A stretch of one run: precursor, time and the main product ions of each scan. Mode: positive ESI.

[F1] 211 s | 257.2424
{"mz_array": [103.0525, 109.1014, 115.9633, 124.9699, 127.0498, 133.0478, 134.9376, 136.1114, 142.9780, 144.9624, 149.0426, 163.0200, 171.9252, 174.8971, 179.9255, 182.0487, 186.9196, 191.9320, 195.9005, 198.9148, 200.9183, 210.9504, 212.9147, 216.9290, 218.9353, 223.9378, 236.9473, 254.9468],
 "intensity_array": [373, 406, 453, 360, 380, 380, 353, 386, 433, 306, 313, 400, 333, 353, 380, 400, 313, 373, 326, 313, 999, 413, 313, 380, 513, 393, 426, 353]}

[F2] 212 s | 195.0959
{"mz_array": [104.0083, 106.9597, 114.0892, 116.9297, 126.9556, 127.0004, 134.9416, 135.9374, 138.9424, 152.9554, 154.9431, 156.9612, 170.9623, 174.9661, 176.9719, 178.9179, 187.0203],
 "intensity_array": [305, 321, 315, 294, 284, 258, 999, 284, 200, 284, 210, 300, 321, 252, 195, 258, 263]}

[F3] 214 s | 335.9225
{"mz_array": [179.0643, 212.9118, 215.9485, 216.0918, 220.0239, 221.9232, 224.0301, 225.9167, 232.8581, 232.9310, 233.0282, 234.8912, 248.9208, 250.1532, 254.9128, 258.8888, 259.9740, 275.1896, 276.8871, 276.9443, 283.8994, 292.8994, 294.8925, 302.1919, 308.8708, 312.9095, 313.9067, 330.9040],
 "intensity_array": [299, 278, 283, 273, 366, 309, 330, 268, 293, 288, 340, 350, 304, 381, 283, 299, 366, 355, 999, 283, 412, 299, 556, 360, 335, 582, 366, 283]}

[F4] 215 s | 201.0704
{"mz_array": [101.9483, 104.9012, 116.9254, 119.9401, 120.9522, 122.9452, 130.9511, 131.9733, 134.9391, 138.9646, 139.9475, 140.9565, 141.9684, 148.9756, 150.9521, 150.9710, 151.9503, 152.9430, 156.9753, 158.9665, 159.9549, 160.0833, 160.9727, 170.9548, 176.9751, 182.9332, 185.0279, 194.9907],
 "intensity_array": [162, 196, 184, 230, 361, 654, 171, 205, 187, 180, 308, 999, 187, 177, 740, 383, 162, 174, 218, 495, 174, 187, 165, 168, 436, 212, 187, 171]}

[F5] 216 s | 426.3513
{"mz_array": [117.0136, 133.0479, 134.0454, 135.0478, 149.0443, 151.0375, 167.0521, 177.1070, 218.9752, 228.9329, 253.9510, 258.8937, 275.8590, 275.9549, 283.8457, 290.9000, 292.9436, 296.1919, 300.9201, 315.8384, 315.8879, 320.8807, 323.3488, 329.1505, 330.9185, 332.8618, 333.2214, 424.8410],
 "intensity_array": [130, 999, 127, 163, 265, 232, 201, 138, 166, 166, 145, 163, 143, 140, 127, 194, 148, 153, 153, 163, 133, 155, 133, 166, 153, 145, 140, 138]}

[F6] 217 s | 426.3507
{"mz_array": [115.0051, 133.0475, 149.0439, 151.0391, 167.0548, 219.9765, 262.8925, 274.3439, 274.8914, 285.9519, 296.8533, 313.1904, 315.3858, 315.9197, 321.1695, 328.8581, 333.1596, 337.0504, 341.8648, 342.8333, 351.3609, 351.8572, 363.4414, 374.8471, 387.8387, 403.2066, 408.8730, 419.2154],
 "intensity_array": [439, 533, 999, 682, 377, 294, 311, 311, 289, 294, 344, 283, 328, 350, 405, 344, 283, 283, 322, 350, 361, 294, 383, 450, 355, 339, 316, 350]}

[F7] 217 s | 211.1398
{"mz_array": [88.9492, 97.9561, 106.9613, 115.9654, 116.9232, 122.9436, 124.9699, 128.9049, 133.9766, 134.9391, 138.9620, 140.9588, 141.9554, 142.9817, 145.0199, 151.0073, 151.9283, 154.9530, 158.9659, 160.9052, 168.9245, 168.9581, 173.1251, 176.8941, 176.9863, 181.0519, 195.8995, 196.9548],
 "intensity_array": [296, 407, 500, 219, 227, 115, 488, 215, 999, 127, 277, 161, 173, 280, 215, 219, 204, 215, 327, 192, 127, 150, 181, 150, 265, 219, 177, 138]}

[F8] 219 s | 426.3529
{"mz_array": [133.0479, 134.0505, 135.0432, 149.0421, 150.0421, 154.9283, 167.0518, 212.9583, 236.9545, 237.8867, 238.8546, 244.9118, 267.8983, 288.8916, 291.9396, 294.8883, 296.8841, 313.8291, 321.9082, 329.9345, 340.9418, 344.8334, 349.9001, 353.4081, 359.2611, 361.8913, 379.8263, 382.1648],
 "intensity_array": [741, 249, 327, 999, 244, 276, 483, 272, 322, 322, 258, 253, 309, 529, 295, 230, 244, 253, 299, 276, 359, 244, 327, 327, 331, 253, 262, 262]}

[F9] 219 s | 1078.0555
{"mz_array": [126.0580, 153.0661, 157.0455, 157.0785, 157.9451, 158.0927, 159.1655, 173.0727, 263.1572, 277.2225, 292.0994, 738.8512, 754.7698, 793.6735, 813.2875, 829.3942, 833.1296, 837.0806, 841.7337, 887.8234, 896.1268, 921.4803, 922.0060, 943.9967, 944.6657, 944.9716, 975.3045, 1048.9974],
 "intensity_array": [180, 126, 999, 630, 63, 203, 122, 216, 180, 266, 207, 203, 194, 185, 248, 85, 225, 315, 185, 130, 194, 99, 230, 225, 140, 194, 99, 194]}

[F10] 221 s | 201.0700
{"mz_array": [96.9336, 116.9275, 118.9288, 122.9454, 130.9602, 131.9724, 132.8986, 136.9439, 138.9612, 139.9459, 139.9647, 140.9566, 141.9576, 142.9604, 143.9673, 149.9823, 150.9510, 152.9498, 156.9413, 156.9702, 157.9601, 158.9664, 160.9669, 174.9872, 176.9760, 177.9768, 178.9791, 179.0137],
 "intensity_array": [161, 122, 120, 476, 125, 161, 130, 142, 276, 135, 135, 682, 183, 118, 118, 149, 394, 122, 135, 233, 132, 999, 271, 125, 483, 132, 120, 132]}

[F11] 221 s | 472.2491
{"mz_array": [129.9668, 133.0487, 135.0108, 144.0748, 176.0676, 207.0649, 208.0676, 223.0602, 225.0704, 237.0832, 239.0956, 260.8990, 303.1226, 311.1800, 334.8363, 349.8517, 362.3799, 363.8627, 368.3467, 375.9653, 380.0280, 388.8884, 403.4706, 408.4184, 413.2626, 459.3482, 469.2448, 470.0775],
 "intensity_array": [136, 313, 138, 124, 126, 837, 153, 999, 136, 136, 138, 148, 148, 121, 136, 155, 121, 124, 162, 196, 172, 129, 143, 175, 136, 143, 141, 129]}

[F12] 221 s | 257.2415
{"mz_array": [97.9552, 113.0542, 122.9447, 124.9699, 134.9391, 140.9139, 142.9923, 151.0024, 158.9672, 161.8988, 167.9198, 170.9194, 170.9637, 194.9018, 198.9249, 200.9247, 202.9165, 207.9349, 208.9262, 218.9343, 229.9458, 230.9276, 232.9614, 234.9360, 235.9355, 236.9440, 237.1169, 254.9529],
 "intensity_array": [455, 329, 443, 455, 386, 398, 373, 430, 367, 303, 367, 297, 405, 405, 341, 417, 335, 392, 398, 999, 398, 417, 316, 645, 354, 689, 310, 367]}

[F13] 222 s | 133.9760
{"mz_array": [88.9482, 91.0514, 93.1236, 97.9867, 106.0581, 110.9732, 113.9617, 115.9633, 116.8931, 116.9290, 117.0029, 117.0308, 120.0819, 121.0806, 124.9699, 127.0004, 133.9761],
 "intensity_array": [346, 268, 29, 258, 268, 370, 185, 288, 117, 682, 93, 224, 234, 249, 346, 219, 999]}

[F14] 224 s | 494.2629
{"mz_array": [223.0571, 288.9211, 300.9166, 305.1396, 342.8590, 359.8611, 360.8547, 363.9082, 376.4546, 380.8393, 382.1960, 382.8849, 385.0297, 392.4220, 394.4036, 397.4885, 402.8710, 403.4624, 404.8627, 407.9440, 418.0508, 441.4618, 451.0005, 471.0920, 471.1283, 477.3513, 478.3644, 491.7449],
 "intensity_array": [607, 619, 857, 571, 702, 654, 678, 773, 857, 571, 702, 607, 607, 750, 999, 583, 750, 619, 571, 571, 595, 583, 595, 690, 571, 952, 666, 690]}

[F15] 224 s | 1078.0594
{"mz_array": [107.9624, 153.0514, 156.0674, 157.0431, 157.0797, 158.0478, 158.0777, 158.8067, 215.0603, 291.1207, 429.2538, 642.2589, 783.6748, 818.2783, 821.2128, 880.6686, 901.6639, 922.0604, 943.9907, 944.9838, 945.9874, 966.7340, 970.7603, 975.0559, 1027.9492],
 "intensity_array": [357, 165, 236, 917, 999, 296, 170, 159, 230, 230, 214, 33, 230, 181, 296, 313, 263, 351, 247, 176, 137, 115, 225, 176, 137]}

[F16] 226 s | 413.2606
{"mz_array": [140.9814, 240.9044, 255.1321, 256.9186, 263.9876, 268.9058, 274.8848, 283.9027, 284.8827, 291.9192, 292.9163, 296.9218, 304.9589, 312.9057, 316.8401, 332.9199, 334.8569, 337.3867, 337.8767, 352.8631, 352.9032, 354.8500, 356.8622, 358.3639, 367.3750, 367.8711, 369.2274, 371.8803],
 "intensity_array": [407, 462, 416, 462, 574, 509, 416, 694, 426, 527, 537, 666, 407, 509, 999, 592, 444, 453, 472, 564, 564, 481, 500, 694, 592, 500, 592, 481]}

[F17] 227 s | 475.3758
{"mz_array": [133.0474, 134.0483, 149.0412, 150.0424, 151.0348, 167.0490, 168.0539, 181.9950, 202.0652, 207.0652, 208.0661, 209.0635, 210.0711, 222.9858, 223.0598, 224.0612, 224.0876, 225.0730, 226.0872, 290.9000, 297.0042, 324.9110, 335.1714, 339.9063, 343.3383, 357.0390, 415.2803, 473.3047],
 "intensity_array": [373, 140, 317, 179, 68, 85, 60, 61, 63, 999, 282, 82, 58, 61, 798, 263, 57, 204, 54, 78, 80, 66, 70, 61, 58, 63, 56, 123]}

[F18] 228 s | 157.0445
{"mz_array": [88.9501, 97.9550, 100.9581, 100.9881, 106.9597, 111.9608, 115.9590, 116.9297, 120.9339, 122.9430, 133.9756, 134.9322, 136.9369, 138.9493, 140.9523, 152.9504],
 "intensity_array": [530, 547, 408, 434, 999, 573, 573, 156, 78, 391, 617, 330, 261, 408, 235, 426]}

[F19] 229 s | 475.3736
{"mz_array": [128.1648, 133.0442, 134.0547, 135.0425, 149.0414, 151.0367, 167.0488, 169.0668, 171.0626, 200.0594, 207.0291, 207.0651, 208.0667, 209.0629, 223.0591, 224.0621, 225.0585, 267.1106, 267.8365, 305.9258, 330.9330, 342.8517, 348.3866, 364.8694, 387.8868, 409.3158, 421.8150, 473.3044],
 "intensity_array": [75, 415, 81, 137, 270, 75, 76, 83, 71, 137, 68, 999, 187, 124, 947, 156, 118, 134, 68, 89, 75, 70, 92, 65, 81, 83, 70, 170]}

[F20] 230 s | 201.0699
{"mz_array": [96.9333, 97.9907, 101.9463, 105.0235, 112.9527, 114.9603, 116.9231, 116.9405, 117.0244, 118.9440, 119.0851, 120.9558, 122.9470, 123.9440, 139.9459, 139.9624, 140.9567, 142.9495, 150.9708, 157.9599, 158.9669, 160.9641, 173.9273, 175.9700, 176.9759, 178.9232, 178.9701, 194.9073],
 "intensity_array": [261, 230, 329, 230, 243, 360, 257, 270, 257, 310, 297, 279, 706, 612, 400, 248, 999, 230, 486, 288, 891, 373, 301, 234, 536, 279, 239, 274]}

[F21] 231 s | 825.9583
{"mz_array": [207.1350, 224.0659, 316.1710, 365.1051, 452.8070, 471.1223, 574.7054, 592.9781, 630.8010, 644.7327, 646.7050, 650.9784, 661.7825, 681.7335, 686.7467, 698.7207, 705.8828, 706.7026, 710.6973, 733.5647, 736.6835, 806.1804, 809.7442, 822.0000, 825.9625],
 "intensity_array": [168, 277, 74, 198, 134, 237, 287, 148, 158, 252, 168, 84, 232, 257, 247, 148, 84, 143, 218, 54, 173, 208, 30, 153, 999]}

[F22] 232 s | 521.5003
{"mz_array": [134.9830, 341.2212, 377.4662, 382.9278, 395.4739, 403.7943, 404.4904, 410.3351, 414.8464, 423.4761, 424.4685, 426.8451, 432.9976, 438.2354, 442.4789, 442.9726, 444.8469, 448.4092, 451.4798, 451.9774, 463.9275, 480.4724, 481.1492, 489.9944, 498.4924, 507.5024, 516.9956, 519.4919],
 "intensity_array": [209, 193, 269, 345, 999, 225, 261, 265, 237, 237, 514, 257, 189, 209, 417, 205, 217, 277, 381, 229, 221, 313, 197, 205, 253, 261, 249, 221]}

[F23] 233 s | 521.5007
{"mz_array": [153.0021, 279.8132, 284.8861, 335.0184, 344.2534, 350.9767, 395.4744, 399.8448, 399.8767, 408.3903, 414.2711, 418.4578, 421.3369, 424.4807, 427.8860, 433.4825, 442.4735, 451.4402, 451.4828, 480.4730, 498.4879, 498.9898, 502.0859, 504.3583, 507.4905, 508.0119, 508.4886, 519.2742],
 "intensity_array": [302, 321, 307, 279, 293, 293, 344, 311, 321, 274, 297, 437, 283, 325, 279, 279, 929, 344, 999, 516, 483, 474, 283, 367, 841, 386, 274, 372]}

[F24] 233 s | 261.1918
{"mz_array": [106.9618, 120.0448, 126.9623, 133.9768, 136.0813, 137.0902, 152.9480, 162.9288, 174.9445, 177.1255, 181.9144, 182.9090, 182.9870, 185.1010, 186.9196, 196.9199, 200.9183, 201.1412, 205.1267, 214.9128, 216.9381, 218.9275, 221.9113, 236.9438, 245.1579, 250.1249, 256.9505, 261.1901],
 "intensity_array": [280, 241, 206, 284, 198, 229, 237, 198, 206, 563, 295, 272, 206, 218, 284, 202, 556, 218, 567, 245, 222, 529, 233, 762, 245, 210, 241, 999]}

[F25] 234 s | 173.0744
{"mz_array": [90.9831, 97.9887, 111.9818, 116.9293, 118.9223, 133.9791, 134.9391, 136.9383, 138.9449, 146.9677, 150.9535, 156.9573, 157.9576, 166.9592, 170.9611],
 "intensity_array": [143, 436, 325, 999, 325, 531, 325, 571, 571, 293, 119, 468, 365, 507, 333]}

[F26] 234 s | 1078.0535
{"mz_array": [119.0221, 153.0587, 154.0822, 157.0442, 157.0794, 158.0535, 159.0525, 277.1662, 441.2904, 489.1094, 756.0607, 780.6748, 805.1523, 806.0391, 825.6272, 825.6844, 826.0562, 880.8163, 893.7335, 895.7991, 906.1335, 909.3354, 918.9930, 922.0060, 924.7334, 943.9808, 968.0339, 971.8085],
 "intensity_array": [190, 151, 122, 483, 999, 151, 403, 74, 129, 148, 97, 132, 142, 158, 177, 81, 90, 126, 119, 87, 161, 155, 106, 119, 77, 119, 171, 87]}

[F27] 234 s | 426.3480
{"mz_array": [149.0416, 180.9414, 193.1221, 246.8747, 253.9668, 293.2059, 294.9191, 295.1995, 318.8590, 321.2195, 326.8762, 330.8895, 332.2231, 332.3900, 340.9124, 350.8351, 359.2385, 359.8536, 360.8623, 376.3474, 379.0510, 381.0957, 382.1298, 384.0346, 385.2328, 388.2307, 398.9778, 405.0229],
 "intensity_array": [999, 344, 322, 339, 310, 316, 372, 339, 293, 288, 293, 344, 316, 305, 299, 288, 350, 288, 288, 322, 305, 384, 293, 350, 361, 497, 361, 299]}

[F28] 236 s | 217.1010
{"mz_array": [109.1006, 128.9433, 132.0008, 136.9276, 140.9205, 147.0811, 152.9555, 155.0199, 155.1017, 156.9637, 157.9326, 157.9576, 158.9195, 161.9672, 169.0150, 178.9285, 178.9951, 187.1210, 188.0341, 194.9109, 196.0342, 196.9357, 199.0551, 199.9954, 200.8788, 200.9408, 209.9457, 217.1038],
 "intensity_array": [440, 474, 449, 474, 474, 423, 542, 719, 525, 517, 567, 483, 491, 415, 466, 576, 449, 457, 457, 432, 415, 457, 423, 737, 440, 508, 635, 999]}

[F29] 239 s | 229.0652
{"mz_array": [98.9604, 101.9865, 110.9753, 114.9091, 117.0050, 126.9309, 128.9162, 128.9335, 131.9688, 132.8975, 136.9369, 140.9542, 144.9624, 146.9073, 151.0391, 158.9195, 160.9077, 167.0029, 172.9209, 176.9269, 177.9077, 178.9034, 179.9058, 194.9073, 195.0685, 206.9747, 212.9205, 213.9644],
 "intensity_array": [371, 454, 492, 363, 379, 394, 507, 462, 431, 492, 431, 689, 500, 515, 999, 484, 371, 416, 454, 500, 371, 447, 424, 553, 363, 500, 371, 431]}

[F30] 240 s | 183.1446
{"mz_array": [96.0539, 97.9546, 98.9604, 100.9501, 102.9676, 110.9774, 115.0499, 115.9664, 116.9232, 118.9331, 120.9514, 122.9466, 124.9610, 125.0945, 132.9927, 133.9768, 134.9390, 138.9507, 140.9554, 142.9519, 142.9828, 150.9490, 153.9513, 154.9630, 158.9647, 164.9722, 174.9682, 176.9735],
 "intensity_array": [376, 439, 559, 347, 333, 283, 340, 439, 390, 376, 369, 907, 432, 298, 312, 808, 999, 319, 276, 446, 602, 397, 354, 404, 680, 326, 553, 361]}

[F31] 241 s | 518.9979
{"mz_array": [267.1237, 322.0546, 334.8982, 340.9124, 350.0117, 383.3680, 384.8813, 386.4760, 392.8124, 395.4782, 395.9703, 413.2516, 418.8487, 424.4710, 424.8555, 424.9720, 434.0957, 442.4868, 443.8149, 451.4856, 452.8282, 453.9766, 462.8094, 480.4902, 498.4865, 498.5558, 505.4976, 507.4940],
 "intensity_array": [287, 490, 341, 299, 383, 293, 353, 999, 401, 311, 389, 335, 287, 353, 365, 341, 353, 407, 311, 377, 347, 293, 407, 371, 395, 305, 353, 419]}

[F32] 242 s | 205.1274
{"mz_array": [97.9867, 103.0020, 115.0030, 116.9297, 118.9375, 134.9368, 138.9588, 138.9870, 143.9984, 149.1349, 158.9722, 159.0751, 160.1059, 160.9153, 161.9343, 174.1216, 177.8945, 182.9332, 194.9086, 198.9092],
 "intensity_array": [438, 412, 289, 456, 359, 999, 596, 342, 350, 500, 438, 350, 587, 377, 543, 526, 430, 447, 517, 421]}

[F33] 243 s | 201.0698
{"mz_array": [97.9883, 101.9453, 112.9527, 116.9275, 120.9513, 122.9458, 124.9921, 131.9702, 132.9675, 134.9390, 135.0108, 137.0045, 138.9610, 139.9482, 140.9552, 149.9785, 150.9514, 152.9529, 156.9706, 158.9674, 159.9675, 160.9692, 164.0176, 168.9651, 174.9798, 176.9783, 178.9756, 180.9789],
 "intensity_array": [144, 250, 138, 191, 407, 999, 181, 135, 144, 157, 144, 133, 258, 133, 980, 149, 183, 191, 306, 733, 181, 452, 130, 313, 151, 390, 202, 144]}

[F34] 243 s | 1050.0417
{"mz_array": [129.0498, 129.0699, 130.1544, 222.1782, 420.1816, 470.9106, 514.9839, 531.8572, 534.4949, 545.3109, 546.0640, 546.3571, 644.7933, 796.7882, 798.2438, 818.7794, 836.4243, 857.9026, 874.5960, 876.6336, 880.9639, 892.5974, 926.6710, 943.9955, 992.7596, 1005.9777, 1014.0228, 1033.6678],
 "intensity_array": [999, 174, 171, 134, 37, 104, 99, 128, 96, 61, 32, 69, 128, 144, 120, 77, 85, 155, 88, 144, 85, 136, 45, 107, 179, 102, 75, 45]}

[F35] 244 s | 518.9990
{"mz_array": [171.0053, 353.9845, 354.1418, 356.8434, 360.8963, 366.9555, 366.9975, 374.9280, 386.9260, 395.4847, 401.4582, 409.7991, 414.2589, 423.4188, 430.5247, 435.8556, 437.6690, 442.4778, 451.4911, 451.9924, 454.8251, 470.4659, 474.4326, 477.0414, 480.1369, 498.4814, 500.5976, 507.4949],
 "intensity_array": [285, 230, 230, 219, 246, 203, 203, 265, 215, 265, 273, 199, 199, 265, 195, 203, 226, 258, 203, 273, 219, 250, 277, 203, 199, 359, 258, 999]}

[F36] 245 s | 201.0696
{"mz_array": [101.9468, 115.9590, 120.9513, 121.9493, 122.9459, 123.1434, 123.9464, 124.9543, 128.9863, 138.9587, 140.9565, 141.9467, 141.9617, 146.9628, 148.9784, 151.9773, 152.9529, 156.9735, 157.9551, 158.9668, 159.9667, 170.1060, 170.9585, 174.9655, 174.9840, 175.9647, 176.9776, 179.1975],
 "intensity_array": [503, 184, 351, 230, 418, 181, 177, 184, 198, 213, 471, 220, 209, 202, 213, 177, 195, 191, 174, 971, 209, 216, 174, 188, 174, 191, 999, 181]}

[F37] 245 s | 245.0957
{"mz_array": [97.9887, 101.9463, 102.9474, 104.9970, 115.9525, 116.9318, 122.0262, 124.0062, 129.9759, 132.9583, 136.9835, 137.0045, 140.9554, 143.9936, 145.9970, 149.0377, 152.9578, 154.0699, 161.9547, 164.9786, 172.9111, 191.9292, 192.0312, 193.9195, 209.0412, 230.9197, 236.8687, 240.9229],
 "intensity_array": [999, 375, 283, 391, 325, 458, 483, 566, 483, 924, 674, 425, 466, 400, 383, 341, 283, 291, 533, 333, 599, 458, 475, 300, 566, 624, 491, 458]}

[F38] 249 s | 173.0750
{"mz_array": [90.9717, 97.9907, 98.9564, 106.9618, 113.0056, 115.9633, 116.9306, 117.9254, 120.9186, 120.9514, 124.9743, 131.0559, 133.9630, 134.9387, 135.9446, 136.9346, 138.9482, 145.9465, 148.9770, 150.9682, 152.9504, 156.9568, 160.9178, 162.9260],
 "intensity_array": [438, 315, 453, 538, 484, 453, 999, 515, 423, 353, 461, 369, 292, 500, 500, 300, 945, 300, 522, 377, 607, 661, 361, 353]}

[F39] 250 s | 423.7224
{"mz_array": [137.0627, 145.0678, 149.0415, 167.0502, 177.1070, 186.9985, 207.9608, 257.2472, 284.1342, 290.9034, 302.9985, 306.3750, 313.2090, 320.1432, 326.8798, 328.8690, 332.1941, 339.0410, 346.8949, 360.8736, 363.9272, 366.1249, 370.8659, 375.9306, 377.2050, 383.9995, 402.8311, 408.9535],
 "intensity_array": [484, 379, 999, 596, 341, 348, 316, 366, 379, 341, 329, 310, 348, 385, 335, 403, 304, 465, 379, 323, 323, 316, 385, 348, 310, 515, 472, 391]}

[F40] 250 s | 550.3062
{"mz_array": [115.9597, 124.0727, 131.0007, 133.0818, 144.0748, 164.0966, 221.1264, 299.1103, 356.9638, 368.4553, 387.2588, 388.8780, 390.2017, 405.3755, 413.7487, 421.4881, 424.9599, 427.8160, 435.3738, 437.3859, 460.8976, 474.8835, 480.9920, 498.4854, 510.4910, 510.9745, 519.0001, 519.4913],
 "intensity_array": [786, 341, 366, 384, 445, 390, 335, 335, 335, 372, 353, 360, 414, 432, 542, 396, 396, 366, 408, 396, 353, 329, 408, 615, 432, 725, 999, 353]}

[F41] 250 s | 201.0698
{"mz_array": [97.9867, 101.9469, 108.0885, 114.9508, 115.9547, 116.9310, 120.9526, 122.9460, 123.9464, 130.9693, 134.9368, 135.9582, 138.9619, 139.9447, 140.9585, 148.9794, 150.9499, 152.9504, 156.9699, 157.9626, 158.9665, 159.9851, 160.9683, 168.9618, 173.9693, 175.9786, 176.9797, 180.9200],
 "intensity_array": [461, 381, 233, 221, 221, 229, 366, 881, 236, 221, 240, 278, 206, 214, 972, 290, 450, 221, 446, 202, 999, 290, 313, 557, 206, 236, 461, 278]}

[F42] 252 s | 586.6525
{"mz_array": [133.0822, 188.0987, 210.1101, 211.1152, 221.1086, 254.1381, 255.1385, 285.0877, 311.1975, 396.8420, 426.8616, 437.3776, 442.8595, 450.4175, 453.3408, 458.8917, 458.9258, 459.0153, 470.0300, 471.8137, 482.9450, 488.0052, 490.7657, 522.8176, 522.8995, 528.9147, 569.0847, 586.6465],
 "intensity_array": [464, 999, 587, 710, 622, 561, 430, 491, 403, 570, 535, 570, 430, 639, 526, 456, 412, 605, 517, 491, 500, 570, 447, 430, 579, 412, 412, 482]}

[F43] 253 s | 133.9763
{"mz_array": [88.9539, 90.9774, 98.9901, 106.0622, 106.9618, 115.0073, 116.9278, 120.9361, 121.0842, 124.9743, 128.9840, 131.0559],
 "intensity_array": [306, 229, 219, 224, 367, 260, 520, 331, 999, 321, 265, 209]}

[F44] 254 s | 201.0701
{"mz_array": [101.9469, 115.9809, 116.9286, 120.9486, 121.0390, 121.9493, 122.9461, 123.9419, 129.9441, 130.9602, 132.9639, 134.9354, 138.9596, 139.9506, 140.1414, 140.9562, 148.9770, 149.9795, 150.9532, 150.9713, 155.9207, 156.9715, 158.9662, 160.9643, 176.9785, 177.9768, 178.9764, 193.8918],
 "intensity_array": [140, 140, 135, 249, 150, 120, 449, 140, 132, 147, 177, 140, 122, 140, 132, 999, 232, 122, 197, 543, 137, 130, 775, 217, 506, 202, 142, 147]}

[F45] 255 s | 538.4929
{"mz_array": [265.0363, 327.8808, 382.4528, 386.4704, 386.8869, 393.3925, 395.3844, 415.8726, 417.8229, 422.1911, 424.4648, 429.8271, 451.4825, 453.8875, 460.4704, 478.5074, 480.4752, 485.1386, 485.8446, 489.0654, 489.4880, 496.2966, 498.4857, 498.9870, 506.4477, 507.4883, 507.5545, 536.2540],
 "intensity_array": [373, 373, 443, 971, 542, 359, 429, 450, 500, 373, 485, 401, 359, 352, 401, 373, 732, 464, 366, 528, 373, 520, 999, 577, 450, 774, 429, 366]}

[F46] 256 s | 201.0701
{"mz_array": [100.9497, 101.9523, 115.9075, 116.9254, 120.9542, 122.9455, 123.9464, 125.0211, 128.9591, 131.9685, 134.9460, 136.9393, 137.0674, 139.9432, 140.9581, 140.9845, 141.9568, 142.9530, 144.9480, 150.9524, 152.9603, 156.9693, 158.9692, 160.9706, 170.9116, 174.9697, 176.9756, 177.9661],
 "intensity_array": [141, 121, 131, 134, 139, 774, 141, 193, 129, 158, 161, 114, 136, 148, 831, 168, 161, 173, 151, 324, 126, 265, 999, 423, 111, 158, 284, 136]}

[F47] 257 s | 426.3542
{"mz_array": [133.0472, 134.0482, 149.0443, 163.9845, 170.9897, 193.0724, 209.9457, 212.9147, 214.9232, 217.0143, 243.9130, 245.0052, 251.0952, 264.8354, 279.8864, 283.8357, 290.8990, 297.8897, 303.0712, 307.0893, 322.8516, 323.8894, 331.2082, 344.0356, 351.8684, 367.0280, 380.8277, 419.0972],
 "intensity_array": [999, 280, 561, 386, 280, 263, 450, 403, 275, 286, 356, 321, 310, 298, 362, 374, 280, 275, 409, 275, 339, 280, 292, 409, 292, 315, 397, 286]}

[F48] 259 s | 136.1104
{"mz_array": [97.9532, 106.0744, 116.9289, 120.0775, 121.0878, 124.9699, 136.1114],
 "intensity_array": [503, 224, 217, 377, 999, 426, 419]}

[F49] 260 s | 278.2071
{"mz_array": [96.0578, 99.9826, 101.9523, 134.9389, 136.9323, 140.9152, 149.0231, 150.0502, 151.0606, 152.9496, 155.9207, 166.0842, 167.0867, 168.0359, 180.9440, 185.9046, 191.0837, 193.9056, 194.9018, 198.9274, 203.0480, 205.0921, 221.9320, 222.9282, 223.9735, 235.9416, 244.9429, 266.9123],
 "intensity_array": [241, 201, 194, 217, 186, 186, 190, 197, 999, 288, 308, 466, 217, 209, 292, 213, 190, 419, 229, 186, 221, 213, 257, 225, 284, 190, 288, 241]}

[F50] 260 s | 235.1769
{"mz_array": [86.0959, 116.9297, 120.0709, 121.9845, 122.9050, 125.9329, 129.0676, 132.9468, 134.0942, 134.9391, 135.0039, 149.1325, 150.9511, 152.9554, 164.9235, 165.0617, 169.9270, 174.9541, 178.9365, 179.0616, 179.9309, 180.9093, 192.9286, 198.9131, 200.9279, 208.9406, 215.0311, 219.9265],
 "intensity_array": [491, 474, 474, 457, 542, 559, 491, 610, 500, 804, 508, 517, 567, 500, 508, 432, 508, 525, 618, 626, 508, 466, 457, 999, 542, 584, 652, 491]}

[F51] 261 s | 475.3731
{"mz_array": [133.0469, 143.0066, 149.0420, 151.0389, 163.0581, 167.0505, 174.9498, 199.0523, 200.0607, 207.0654, 208.0696, 208.1043, 209.0630, 210.0611, 223.0597, 224.0583, 225.0664, 239.0915, 241.0712, 289.0090, 301.1272, 308.8708, 340.9786, 342.9401, 356.9750, 368.3636, 414.1779, 469.9524],
 "intensity_array": [486, 134, 314, 126, 140, 199, 126, 144, 270, 999, 267, 144, 328, 211, 981, 249, 227, 146, 203, 142, 136, 144, 132, 146, 128, 150, 136, 132]}

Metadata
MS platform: maXis
Study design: Mucus samples from cystic fibrosis patients (paired lung and sinus), non-CF sinusitis patients and healthy controls were profiled by LC-MS/MS. The design allows comparing sample site (lung vs sinus) within patients.
Run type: blank
Data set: CF sinusitis samples
MassIVE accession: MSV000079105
